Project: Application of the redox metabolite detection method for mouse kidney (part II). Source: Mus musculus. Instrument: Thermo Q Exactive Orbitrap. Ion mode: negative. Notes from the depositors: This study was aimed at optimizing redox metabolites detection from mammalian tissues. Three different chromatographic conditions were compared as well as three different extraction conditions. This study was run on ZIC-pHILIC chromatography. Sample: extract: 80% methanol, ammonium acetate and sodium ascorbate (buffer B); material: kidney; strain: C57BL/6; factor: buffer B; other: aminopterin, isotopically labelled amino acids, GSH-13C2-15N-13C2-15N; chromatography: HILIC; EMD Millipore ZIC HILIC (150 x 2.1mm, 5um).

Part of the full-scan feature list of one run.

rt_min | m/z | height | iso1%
1.95 | 317.213 | 7.8e4 | -
1.95 | 376.251 | 7.7e4 | -
1.95 | 251.165 | 7.4e4 | -
1.95 | 417.263 | 7.3e4 | -
1.95 | 531.273 | 6.0e4 | -
1.95 | 475.697 | 5.5e4 | -
1.95 | 556.277 | 5.5e4 | -
1.95 | 277.144 | 5.5e4 | -
1.95 | 642.489 | 5.0e4 | -
1.95 | 335.223 | 4.6e4 | -
1.97 | 225.186 | 4.3e5 | -
1.97 | 614.458 | 6.5e4 | -
1.97 | 223.170 | 3.5e5 | 12
1.97 | 265.157 | 3.4e5 | -
1.97 | 271.228 | 1.9e5 | -
1.97 | 552.273 | 1.6e5 | 41
1.97 | 528.273 | 1.5e5 | 35
1.97 | 796.566 | 1.5e5 | -
1.97 | 768.551 | 1.2e5 | -
1.97 | 221.155 | 1.2e5 | -
1.97 | 311.223 | 1.1e5 | -
1.97 | 485.682 | 1.1e5 | 44
1.97 | 236.096 | 1.0e5 | -
1.97 | 153.992 | 1.0e5 | -
1.97 | 234.158 | 7.6e4 | -
1.97 | 281.265 | 7.2e4 | -
1.97 | 255.215 | 5.6e4 | -
1.97 | 545.271 | 5.4e4 | -
1.97 | 386.227 | 5.3e4 | -
1.97 | 239.129 | 5.3e4 | -
1.97 | 656.321 | 5.0e4 | -
1.97 | 258.153 | 4.8e4 | -
2.00 | 524.299 | 2.5e5 | -
2.00 | 197.155 | 1.7e5 | -
2.00 | 750.549 | 1.5e5 | -
2.00 | 244.137 | 1.4e5 | -
2.00 | 288.127 | 9.3e4 | -
2.00 | 496.268 | 8.9e4 | -
2.00 | 312.127 | 8.1e4 | -
2.00 | 296.133 | 8.0e4 | -
2.00 | 310.112 | 7.9e4 | -
2.00 | 315.290 | 7.8e4 | -
2.00 | 254.176 | 6.5e4 | -
2.00 | 182.009 | 6.2e4 | -
2.00 | 267.196 | 5.6e4 | -
2.00 | 348.149 | 5.2e4 | -
2.00 | 269.139 | 4.9e4 | -
2.00 | 643.319 | 4.8e4 | -
2.00 | 647.468 | 4.6e4 | -
2.01 | 643.291 | 2.0e5 | 33
2.01 | 616.473 | 1.8e5 | -
2.02 | 385.223 | 2.5e5 | -
2.02 | 620.295 | 1.9e5 | -
2.02 | 193.123 | 1.3e5 | -
2.02 | 195.139 | 1.2e5 | -
2.02 | 829.583 | 8.0e4 | -
2.02 | 313.239 | 7.9e4 | -
2.02 | 213.149 | 7.8e4 | -
2.02 | 568.269 | 7.7e4 | -
2.02 | 280.059 | 7.3e4 | -
2.02 | 634.375 | 7.1e4 | -
2.02 | 257.030 | 6.6e4 | -
2.02 | 255.160 | 6.4e4 | -
2.02 | 221.118 | 6.3e4 | -
2.02 | 230.122 | 6.2e4 | -
2.02 | 140.978 | 5.2e4 | -
2.04 | 544.268 | 1.4e5 | -
2.04 | 213.102 | 2.3e5 | -
2.04 | 240.160 | 1.6e5 | -
2.04 | 597.305 | 1.3e5 | 35
2.04 | 183.139 | 1.2e5 | -
2.04 | 427.213 | 8.8e4 | -
2.04 | 849.609 | 8.6e4 | -
2.04 | 228.160 | 8.5e4 | -
2.04 | 595.289 | 6.9e4 | -
2.04 | 122.033 | 6.8e4 | -
2.04 | 572.293 | 6.4e4 | -
2.04 | 243.196 | 6.1e4 | -
2.04 | 498.262 | 6.1e4 | -
2.04 | 594.342 | 5.4e4 | -
2.04 | 299.026 | 5.2e4 | -
2.04 | 351.219 | 5.1e4 | -
2.04 | 266.140 | 5.0e4 | -
2.04 | 252.160 | 4.9e4 | -
2.04 | 272.186 | 4.9e4 | -
2.06 | 478.294 | 3.7e5 | -
2.06 | 241.181 | 8.5e4 | -
2.07 | 628.328 | 3.9e5 | 42
2.07 | 604.326 | 3.9e5 | 37
2.07 | 226.145 | 3.4e5 | 8
2.07 | 256.101 | 2.2e5 | 16
2.07 | 501.282 | 1.8e5 | -
2.07 | 371.208 | 1.3e5 | 25
2.07 | 238.145 | 9.4e4 | -
2.07 | 225.150 | 8.0e4 | -
2.07 | 617.477 | 7.7e4 | -
2.07 | 221.182 | 5.7e4 | -
2.07 | 261.646 | 5.4e4 | -
2.07 | 463.302 | 5.3e4 | -
2.07 | 580.362 | 4.8e4 | -
